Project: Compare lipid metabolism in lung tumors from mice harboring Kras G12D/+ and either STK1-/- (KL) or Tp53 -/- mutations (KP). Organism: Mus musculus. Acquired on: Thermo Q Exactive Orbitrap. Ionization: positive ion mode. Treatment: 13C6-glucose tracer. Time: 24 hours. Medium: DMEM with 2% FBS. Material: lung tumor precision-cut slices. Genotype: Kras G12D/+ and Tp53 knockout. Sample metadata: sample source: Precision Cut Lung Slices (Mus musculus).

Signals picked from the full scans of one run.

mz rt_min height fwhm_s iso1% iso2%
874.702 17.17 1.2e6 7 - -
1010.912 17.17 8.8e5 30 - -
1448.043 17.17 8.7e5 12 63 -
1024.833 17.17 1.6e6 37 - -
855.763 17.18 1.3e6 17 - -
1431.016 17.18 7.2e5 11 - -
879.775 17.19 2.7e6 14 - -
876.770 17.19 1.4e6 12 - -
892.678 17.19 7.7e5 14 69 -
877.707 17.20 1.7e6 15 - -
996.793 17.20 1.2e6 27 - -
877.770 17.21 2.3e6 14 70 -
934.823 17.21 2.2e6 28 - -
818.724 17.21 1.1e6 16 - -
879.723 17.21 8.5e5 18 - -
998.819 17.22 4.4e6 20 - -
950.789 17.22 3.4e6 13 - -
883.789 17.22 1.8e6 15 - -
931.764 17.22 1.3e6 26 - -
854.760 17.23 1.7e6 19 - -
598.577 17.23 8.0e5 9 41 -
1000.826 17.23 1.4e6 23 - -
929.758 17.25 6.0e6 29 68 -
876.704 17.25 2.7e6 15 - -
968.710 17.25 2.0e6 18 55 -
878.721 17.25 2.0e6 27 - -
875.712 17.25 2.0e6 21 - -
989.802 17.25 1.0e6 14 - -
907.833 17.25 6.9e5 22 45 -
949.726 17.26 5.0e6 28 65 29
965.700 17.27 1.4e6 28 - -
962.853 17.27 1.2e6 27 - -
836.753 17.29 1.0e6 26 35 -
999.823 17.30 3.1e6 24 - -
954.814 17.30 7.2e5 20 - -
906.830 17.30 1.2e6 27 - -
977.791 17.30 1.0e6 14 57 -
986.793 17.30 6.4e5 10 73 -
935.827 17.31 1.6e6 24 - -
966.703 17.31 9.2e5 28 - -
907.758 17.34 1.2e6 31 - -
889.763 17.35 1.4e6 31 - -
946.736 17.35 9.3e5 27 - -
603.535 17.35 9.2e5 23 - -
909.765 17.36 2.4e6 26 - -
799.679 17.36 1.2e6 26 - -
1456.028 17.36 8.0e5 16 - -
868.782 17.37 1.1e6 31 - -
1647.450 17.37 8.0e5 21 121 -
917.794 17.37 6.7e5 33 - -
945.733 17.37 1.4e6 26 - -
885.847 17.37 1.1e6 18 - -
890.766 17.38 9.8e5 30 - -
800.683 17.38 6.6e5 25 - -
906.758 17.39 2.1e6 32 - -
910.768 17.39 1.1e6 13 - -
1473.055 17.39 1.0e6 15 - -
1649.449 17.39 8.7e5 25 77 -
589.556 17.39 7.4e5 36 - -
912.839 17.40 4.7e6 35 63 23
866.834 17.40 9.2e5 13 - -
955.768 17.40 8.9e5 26 - -
959.780 17.40 7.3e5 20 - -
956.772 17.42 8.6e5 25 - -
867.780 17.43 1.5e6 35 - -
864.830 17.43 1.4e6 31 - -
1474.058 17.43 8.2e5 16 51 -
997.796 17.44 5.0e6 19 44 15
953.758 17.44 2.9e6 14 78 -
884.843 17.44 1.7e6 17 - -
929.837 17.44 1.3e6 37 - -
938.845 17.44 1.1e6 28 - -
969.734 17.44 9.3e5 13 68 -
958.823 17.44 7.7e5 23 - -
1457.032 17.44 6.6e5 16 - -
748.682 17.45 6.6e5 12 51 -
936.838 17.46 5.1e6 28 - -
863.827 17.46 4.4e6 35 - -
935.804 17.46 1.8e6 44 - -
696.666 17.46 6.9e5 23 - -
1430.389 17.47 6.7e5 13 - -
903.744 17.49 1.1e6 21 - -
1424.393 17.51 2.5e6 13 128 -
928.835 17.51 1.7e6 37 - -
564.544 17.51 8.2e5 26 - -
861.732 17.51 9.2e5 19 - -
839.749 17.51 7.7e5 17 55 23
941.793 17.51 6.7e5 28 - -
862.788 17.53 3.4e6 22 55 -
937.841 17.53 3.3e6 28 - -
765.671 17.53 8.0e5 11 - -
904.747 17.53 6.8e5 18 - -
1034.912 17.54 6.3e5 27 84 -
1006.876 17.55 2.6e6 40 - -
906.792 17.55 1.2e6 22 - -
895.717 17.55 7.5e5 23 - -
986.854 17.56 7.3e5 19 - -
563.540 17.57 2.0e6 31 - -
933.864 17.57 8.7e5 9 - -
1008.888 17.57 7.4e5 20 - -
